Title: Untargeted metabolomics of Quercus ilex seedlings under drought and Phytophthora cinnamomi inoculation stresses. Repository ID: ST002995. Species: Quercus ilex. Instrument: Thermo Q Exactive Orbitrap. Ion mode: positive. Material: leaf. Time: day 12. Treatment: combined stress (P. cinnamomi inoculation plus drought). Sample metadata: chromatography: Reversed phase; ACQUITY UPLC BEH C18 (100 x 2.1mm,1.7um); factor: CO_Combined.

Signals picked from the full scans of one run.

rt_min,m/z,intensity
0.50,332.1333,4.4e6
0.50,396.1490,4.2e6
0.50,197.0474,4.0e6
0.50,143.0699,3.9e6
0.50,93.0332,3.7e6
0.50,156.0651,3.5e6
0.50,306.0928,3.4e6
0.50,215.1386,3.0e6
0.50,162.1120,2.9e6
0.50,300.1547,2.8e6
0.50,232.1174,2.7e6
0.50,192.0498,2.7e6
0.50,182.0807,2.7e6
0.50,265.0912,2.5e6
0.50,242.1016,2.5e6
0.50,167.0369,2.5e6
0.50,134.0598,2.5e6
0.50,198.0756,2.4e6
0.50,220.1175,2.4e6
0.50,178.1070,2.2e6
0.50,162.1232,2.2e6
0.50,219.0970,2.1e6
0.50,372.1492,2.0e6
0.50,935.0768,2.0e6
0.50,248.1123,1.8e6
0.50,71.0489,1.8e6
0.50,124.0755,1.8e6
0.50,158.1535,1.8e6
0.50,483.0761,1.5e6
0.50,359.0999,1.5e6
0.50,84.0805,1.5e6
0.50,187.1071,1.4e6
0.50,172.1188,1.3e6
0.50,154.0495,1.3e6
0.50,219.0858,1.2e6
0.50,86.0961,1.2e6
0.51,183.0681,6.3e6
0.51,133.0492,5.4e6
0.51,497.0915,4.9e6
0.51,149.0441,4.9e6
